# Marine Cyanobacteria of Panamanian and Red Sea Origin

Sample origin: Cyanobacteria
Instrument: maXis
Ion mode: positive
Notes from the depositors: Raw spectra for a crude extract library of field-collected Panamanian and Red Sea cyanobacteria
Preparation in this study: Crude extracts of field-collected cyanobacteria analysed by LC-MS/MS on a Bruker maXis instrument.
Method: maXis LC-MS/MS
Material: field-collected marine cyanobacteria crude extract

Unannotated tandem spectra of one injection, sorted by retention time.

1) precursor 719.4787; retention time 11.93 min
abundant [>40%]	719.4728
less abundant [10-40%]	607.3541
low abundance [<10%]	127.1506	290.2097	305.2043	335.2097	351.2673	422.1425	441.2991	495.2209	519.3516	533.2669	589.4401	606.3221	608.3531	643.3145	646.3928	661.4794	671.3152	676.4388	704.3391	716.5170	716.6957	717.4996	717.5631

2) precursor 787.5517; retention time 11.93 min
abundant [>40%]	787.5416
less abundant [10-40%]	122.1005	706.5311	727.5213
low abundance [<10%]	135.0006	153.0524	222.1163	260.1080	261.1163	264.0924	267.2062	305.1012	305.1518	307.1864	310.1503	312.1532	318.1783	323.1584	324.1572	333.2276	371.1495	392.1646	482.2497	486.3391	538.3287	553.3630	577.3721	676.4557	705.5291	728.5190	731.4737	783.6205	784.4310	784.5703	784.8488	785.4642

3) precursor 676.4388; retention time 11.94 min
abundant [>40%]	676.4297
less abundant [10-40%]	658.4193	659.4219	660.4188	674.4592
low abundance [<10%]	140.1035	207.1369	208.1343	250.1419	251.1430	293.1692	294.1321	295.1406	321.2096	335.2192	371.2550	372.2510	421.2557	503.3220	602.3939	603.3889	604.3906	605.3961	661.4203	673.5305	674.3855	674.5927

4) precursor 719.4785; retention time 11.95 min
abundant [>40%]	719.4685
low abundance [<10%]	123.1184	165.0839	177.0589	267.1010	317.1555	364.1942	417.3232	439.1545	441.2930	481.3771	495.2284	533.2708	550.3280	551.2862	551.3520	589.3267	590.3339	606.3184	607.3406	608.3577	671.3116	715.5139	716.5218	717.4617	717.5076	717.5764

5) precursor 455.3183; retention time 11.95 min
abundant [>40%]	455.3132
less abundant [10-40%]	175.0116	354.3765	453.2961
low abundance [<10%]	107.0917	137.0610	168.1343	173.0253	301.1415	355.3707	453.3784

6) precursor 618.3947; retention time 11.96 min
abundant [>40%]	618.3908
less abundant [10-40%]	364.1641	615.3919	615.4412
low abundance [<10%]	119.0890	140.1048	162.0984	165.1343	199.1321	225.0686	245.1945	315.1797	345.2082	365.1609	366.1569	392.1667	418.3213	419.3238	465.3358	491.3946	592.6937	598.4094	616.4185	616.4688	616.5573

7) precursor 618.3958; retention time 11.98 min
abundant [>40%]	618.3881
less abundant [10-40%]	615.4579
low abundance [<10%]	95.0829	137.0974	162.0885	188.0496	201.0723	216.1334	225.0788	279.2299	306.2120	319.1674	364.1696	369.3326	391.2538	392.2269	479.2967	480.2950	481.3994	525.4155	585.4333	600.3954	603.6079	616.3613	616.4549	616.5609

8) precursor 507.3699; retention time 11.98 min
abundant [>40%]	507.3646
less abundant [10-40%]	505.3473
low abundance [<10%]	282.1103	393.3503	441.3031	475.4325	504.3072

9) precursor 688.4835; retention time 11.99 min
abundant [>40%]	251.0924	688.4761
less abundant [10-40%]	233.0809	269.1015	516.3287	628.4555	686.4601
low abundance [<10%]	159.0807	177.0910	187.0770	189.0894	205.0857	215.0709	216.0989	216.1374	223.0972	244.1332	252.0930	262.1436	290.1375	306.1316	308.1518	309.1479	325.1635	404.2042	459.2706	517.3312	519.2908	520.2950	571.3922	576.3505	577.3508	626.4351	629.4583	631.4198	632.4252

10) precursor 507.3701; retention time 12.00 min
abundant [>40%]	507.3648
less abundant [10-40%]	505.3492
low abundance [<10%]	211.0656	268.1169	311.3008	441.3015	442.2968	447.4357	454.3132	504.4394	505.2218	505.4356

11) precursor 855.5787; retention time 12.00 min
abundant [>40%]	441.2973
less abundant [10-40%]	442.3009	855.5666
low abundance [<10%]	314.1757	369.2172	387.2263	415.2256	421.2563	516.3395	792.5770

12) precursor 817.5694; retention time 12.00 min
abundant [>40%]	539.2651	817.5665
less abundant [10-40%]	538.2585	540.2680	814.5337
low abundance [<10%]	146.1171	147.1184	151.0747	204.1536	221.0801	233.1790	237.1253	305.1054	307.1958	401.2238	475.2158	521.2606	532.2853	535.2511	537.2496	540.1598	542.2772	563.4598	605.3901	644.4132	647.3744	649.9473	690.4749	700.4817	705.4599	756.5507	758.5500	760.4896	760.5336	813.4496

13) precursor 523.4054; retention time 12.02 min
abundant [>40%]	225.0754
less abundant [10-40%]	109.0968	133.0646	135.0414	179.0685	189.0519	197.0806	207.0635	208.0716	226.0772	243.0996	281.1366	299.1481	383.2460	411.2714	520.4069	521.3859	521.4613	523.4127
low abundance [<10%]	137.0935	161.0603	180.0704	227.0834	271.1539	282.1506	289.1844	300.1501	327.1978	355.2721	488.4273	503.3517	520.3604

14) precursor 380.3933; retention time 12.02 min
abundant [>40%]	380.3889
low abundance [<10%]	156.1358	184.1801	253.1531	293.2841	378.1694	378.3664

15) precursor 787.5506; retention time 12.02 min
abundant [>40%]	727.5242	787.5424
less abundant [10-40%]	251.0892	272.1586	305.1503	306.1516	318.1703	346.1675	593.4163	705.5383	706.5547	726.4834	728.5204	729.5269
low abundance [<10%]	95.0101	122.0964	181.0164	182.0410	193.1350	273.1435	288.1232	291.1175	293.1085	301.1389	331.1827	344.1950	354.1619	481.2837	575.3931	580.3748	614.3672	667.4755	675.4097	731.4642	783.5516	785.5150

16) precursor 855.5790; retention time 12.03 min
abundant [>40%]	441.2978	855.5667
less abundant [10-40%]	332.1904	341.2212	361.2209	415.2218	421.2568	422.2629	442.3037	477.3205	478.3207	516.3221	792.5988	799.5327	852.5776
low abundance [<10%]	215.1500	219.1484	247.0953	296.2014	311.2927	314.1812	358.1548	387.2347	411.2725	430.2161	438.2851	516.4107	517.3356	572.3856	687.4781	689.4926	691.4366	796.5461	831.4819	852.6284	853.5618

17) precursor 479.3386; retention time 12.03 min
abundant [>40%]	479.3356
less abundant [10-40%]	199.0719	441.2942	442.3006
low abundance [<10%]	121.1041	123.1150	148.0501	161.0995	168.1167	173.0263	215.1763	218.1670	220.1702	243.2092	255.1951	283.1654	284.2138	289.2230	325.8286	380.3897	382.2869	407.1877	428.3906	433.3279	476.3614	477.3114

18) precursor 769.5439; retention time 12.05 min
abundant [>40%]	421.2577	712.4764
less abundant [10-40%]	216.1324	270.1478	286.1522	288.1589	305.1541	314.1374	317.2172	325.1573	332.1440	334.1609	335.2239	343.1996	350.1519	352.1790	361.2188	366.2222	389.2016	422.2517	423.2480	430.2947	437.2859	477.3158	489.2809	552.3943	562.3530	605.4042	606.3979	652.4540	705.5440	706.5414	711.5214	714.4941	766.5063	767.5198

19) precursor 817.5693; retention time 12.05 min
abundant [>40%]	538.2552	539.2621	817.5605
less abundant [10-40%]	323.1092	540.2659	541.2599	645.4201	759.4923	814.5356
low abundance [<10%]	155.1111	213.0984	219.1129	277.1084	292.1643	307.1056	349.1232	388.1698	455.3046	547.4694	548.4890	587.3503	600.9689	644.4341	646.4319	647.3710	700.4863	702.4202	705.4572	707.4605	708.3990	756.5430	757.5375	758.5258	815.4756	815.5589	815.6369

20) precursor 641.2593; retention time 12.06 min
abundant [>40%]	641.2520
less abundant [10-40%]	581.2299	582.2338	583.2269
low abundance [<10%]	140.1071	374.2094	459.2162	460.2233	465.1383	481.1687	485.2243	493.1768	494.1827	495.1902	496.1863	497.1898	521.2119	522.2168	539.1829	545.2531	546.2589	547.2656	548.2746	567.2123	574.2515	577.2745	584.2293	585.2299	605.2767	606.2789	607.2825	609.2191	613.2527	639.4587

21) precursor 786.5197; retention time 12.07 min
abundant [>40%]	786.5106
less abundant [10-40%]	300.1586	346.1650	726.4886
low abundance [<10%]	245.1479	254.1521	255.1579	272.1629	273.1525	274.1575	282.1457	301.1643	310.1430	318.1696	323.1579	328.1529	329.1562	347.1675	364.1740	390.1894	420.2440	481.2923	502.2309	531.2844	554.3424	555.3465	593.4104	614.3699	666.4662	667.4631	670.4251	674.3839	675.3718	705.5458	727.5012	728.5159

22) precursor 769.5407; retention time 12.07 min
abundant [>40%]	421.2545	769.5294
less abundant [10-40%]	146.1178	260.1582	277.1591	304.1475	317.2230	334.1608	350.1570	351.1599	352.1895	415.2215	422.2535	430.2930	477.3224	486.3521	487.3368	500.3938	605.3988	606.4107	652.4516	705.5395	707.5488	708.5160	765.6332	767.6617
low abundance [<10%]	270.1547	286.1394	295.1108	305.1444	389.2076	517.4540	602.4445	711.8991	712.4672	766.5822

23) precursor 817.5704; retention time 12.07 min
abundant [>40%]	538.2585	539.2656	817.5606
less abundant [10-40%]	146.1161	305.0983	475.2276	540.2674	587.3477	645.4122	647.3746	699.4727	756.5436	759.5099	814.5358	815.4920	815.5609
low abundance [<10%]	147.1210	323.1042	345.1600	349.0893	362.1554	371.2496	420.1764	451.2271	453.2228	476.2263	484.2202	526.2405	532.2789	542.2707	580.3890	605.3975	644.4099	648.3671	701.4835	757.5453

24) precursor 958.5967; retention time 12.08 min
abundant [>40%]	958.5885
less abundant [10-40%]	352.1930	370.1967	398.1904	416.2038	472.2601	705.4721	877.6063	898.5688	899.5868	900.5931	955.6300
low abundance [<10%]	151.0387	155.1060	306.1794	317.1557	334.1937	375.1827	379.1660	434.2057	496.2349	525.3957	527.3605	528.4397	532.2838	545.4431	605.4034	762.5484	786.4411	787.5347	838.5493	839.5600	846.4588	878.5989	954.5720	954.6373

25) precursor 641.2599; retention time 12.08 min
abundant [>40%]	581.2316	641.2527
less abundant [10-40%]	582.2333	583.2302
low abundance [<10%]	459.2184	460.2253	481.1750	493.1813	494.1862	495.1936	496.1901	521.2055	539.1867	541.1842	545.2537	546.2568	547.2690	553.2012	577.2801	584.2300	605.2755	606.2798	607.2870	609.2256	613.2563

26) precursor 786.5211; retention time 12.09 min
abundant [>40%]	786.5129
less abundant [10-40%]	318.1701	346.1642	726.4915	727.4999
low abundance [<10%]	226.1587	254.1539	272.1633	273.1495	274.1868	282.1491	300.1604	301.1621	305.1489	310.1429	319.1738	326.1738	328.1547	347.1692	348.1750	364.1752	365.1797	442.2330	531.2970	554.3446	555.3425	614.3645	615.3788	616.3849	666.4690	667.4775	674.3849	675.4066	705.5367	728.5131	729.5240

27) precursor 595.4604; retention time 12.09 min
abundant [>40%]	595.4526
less abundant [10-40%]	264.1227	338.1980	592.4960
low abundance [<10%]	140.0784	140.1048	140.1250	151.0743	192.1404	198.2324	218.1191	220.0912	221.0994	225.0738	234.1168	238.1092	255.1599	262.1067	270.2049	281.1387	282.1344	307.2239	313.1944	336.1742	337.2091	339.2160	392.2397	407.1927	411.2741	448.3053	469.3308	523.4008	580.4368	593.3326	593.4545	593.5593

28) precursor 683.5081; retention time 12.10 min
abundant [>40%]	225.0809	308.1512	516.3222	519.3651	576.3508	628.4487
less abundant [10-40%]	100.0773	234.1524	260.1247	288.1296	306.1300	309.2181	335.2184	340.1707	364.2164	382.2265	402.1895	412.2731	418.1231	420.1286	434.3715	494.3478	495.3495	514.3225	520.3686	521.3736	550.4053	571.3806	574.3404	606.4574	626.4426	642.3781	680.5258	680.6230	681.5106	681.5781

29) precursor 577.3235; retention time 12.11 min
abundant [>40%]	535.2711	577.3180
less abundant [10-40%]	236.1279	262.1075	264.1227	282.1332	338.1971	447.2208	507.2737	536.2728	575.4196
low abundance [<10%]	150.0926	163.1128	181.1215	190.1227	192.1408	218.1176	220.0972	244.0940	263.1092	336.1772	433.2014	435.2502	436.2586	461.2336	462.2367	473.2320	508.2723	534.2686	537.2781	549.3203	574.4075	575.5208

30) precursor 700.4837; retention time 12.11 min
abundant [>40%]	700.4771
less abundant [10-40%]	274.1437	320.1492	528.3347	588.3497
low abundance [<10%]	118.0876	118.1216	133.0665	228.1374	229.1226	246.1473	256.1339	261.1143	265.1024	267.0819	284.1367	285.0950	292.1531	300.1627	302.1436	318.1738	321.1512	348.2101	360.1455	364.1781	416.2046	420.2362	451.2965	476.2335	480.2707	529.3336	640.4552	641.4530	697.4496	698.5210	698.9122

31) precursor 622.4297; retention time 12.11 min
abundant [>40%]	140.1068
less abundant [10-40%]	97.0996	141.1081	146.1199	342.1859	360.1892	619.5674	620.4432	622.4323
low abundance [<10%]	105.0662	107.0861	110.0575	123.0800	135.1439	138.0901	139.8639	140.0318	150.1020	163.1458	171.1369	219.0993	263.1949	292.1903	306.2033	339.1807	340.3615	344.1779	352.2204	361.2010	371.2092	604.6035	605.6030	619.4414	620.5107	620.5549

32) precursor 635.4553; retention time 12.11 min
abundant [>40%]	633.4337	635.4477
less abundant [10-40%]	140.1038	409.1932	523.3249	632.4517
low abundance [<10%]	123.0790	162.0837	163.1516	172.1355	173.1329	190.0967	204.0877	250.2567	275.1773	353.3288	358.1965	374.2083	375.2135	376.2063	376.2488	379.2472	411.2073	449.2906	456.3119	469.2063	477.3285	521.3132	522.3065	555.5430	591.3531	593.3344	618.6220	622.4351	631.5689	633.5961

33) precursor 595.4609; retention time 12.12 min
abundant [>40%]	595.4531
less abundant [10-40%]	192.1389	225.0753	264.1246	282.1335	338.1938	593.3875
low abundance [<10%]	109.1040	150.0947	163.1125	165.0111	181.0887	188.1139	190.1230	191.1016	218.1133	219.1443	236.1232	237.2264	259.0894	265.1329	297.0807	311.2954	313.1971	350.1241	355.0721	361.1841	394.2622	406.1879	407.1835	462.2437	523.4012	592.3950	592.5120	592.5568	593.5135

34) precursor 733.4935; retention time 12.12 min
abundant [>40%]	733.4849
less abundant [10-40%]	561.3395	562.3460	621.3594	673.4700	730.5161	731.5220
low abundance [<10%]	184.0742	187.0750	189.0944	207.1003	213.1709	233.0811	235.0945	236.1435	261.0731	279.0883	297.0970	305.1800	449.2176	450.2136	451.2350	455.3177	506.2769	521.2964	522.2997	531.3740	603.3503	604.4581	605.4509	618.3981	622.3549	674.4742	675.4733	729.5862	730.4624

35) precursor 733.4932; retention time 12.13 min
abundant [>40%]	561.3391	733.4859
less abundant [10-40%]	449.2134	621.3641	673.4655	674.4628	730.5210	731.5290
low abundance [<10%]	140.1037	150.1296	171.0809	197.0580	207.1041	234.0828	261.0743	279.0853	280.0884	293.1986	297.0961	323.1030	337.0914	431.2011	450.2170	474.3750	492.3345	562.3413	563.3506	618.3989	619.3870	621.4576	622.3746	623.3846	729.5189	730.5879	731.0303	731.7496

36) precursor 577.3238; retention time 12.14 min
abundant [>40%]	264.1231	535.2728	536.2743	574.4084	577.3182
less abundant [10-40%]	150.0900	163.1125	190.1241	192.1355	199.1519	218.1163	236.1291	282.1361	338.1985	435.2495	438.3734	507.2350	507.2724	574.5074	574.6008	575.4134	575.5146
low abundance [<10%]	107.0516	143.0831	246.1114	262.1011	265.1252	280.1182	291.1895	447.2250	489.2693	497.0884	508.2766	517.2737	537.2860	556.4556

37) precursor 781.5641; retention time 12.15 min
abundant [>40%]	300.1616	346.1639	726.4879
less abundant [10-40%]	254.1546	272.1635	282.1483	310.1498	318.1727	328.1570	347.1693	364.1727	402.2341	420.2411	531.2950	614.3662	666.4665	674.3882	727.5084	779.5563
low abundance [<10%]	163.0699	173.0936	273.1501	274.1561	284.1597	302.1443	374.2330	445.2505	502.2391	532.3601	533.3754	549.2903	554.3464	592.3824	593.3835	705.5281	778.4813

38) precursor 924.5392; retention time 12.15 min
abundant [>40%]	625.2196	921.5257
less abundant [10-40%]	565.2013	567.2033	583.2057	585.2018	593.1998	595.1935	626.2252	627.2167	628.2220	643.2332	644.2329	903.5191	922.0064	922.5289	924.5297
low abundance [<10%]	582.1926	584.2044	594.1943	629.2227	642.2277	645.2335	646.2324	904.5197	905.5173	906.5194

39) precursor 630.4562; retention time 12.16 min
abundant [>40%]	140.1072	158.1212	374.2076
less abundant [10-40%]	95.0849	121.0998	123.0804	135.1179	149.0965	154.1344	155.1081	159.1272	172.1336	173.1300	190.1405	217.1236	221.0435	257.0688	259.0814	283.1587	301.2812	346.1645	356.1971	358.1916	375.2130	376.2056	377.2115	392.2259	409.1779	459.3132	521.3114	522.3072	627.3015	627.4431	627.5486	628.4686	628.5621

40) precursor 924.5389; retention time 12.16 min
abundant [>40%]	625.2219	626.2229	627.2180	921.5309	922.5324
less abundant [10-40%]	565.1997	583.2059	593.1961	594.2012	628.2219	642.2176	643.2301	644.2368	645.2301	903.5146	922.0113	924.5296
low abundance [<10%]	456.3275	495.3419	519.1908	522.1912	538.2153	549.2040	557.2154	566.2062	567.1854	575.1827	577.1836	582.2001	584.2184	585.2040	595.1888	646.2352	904.5266	905.5167	923.0092
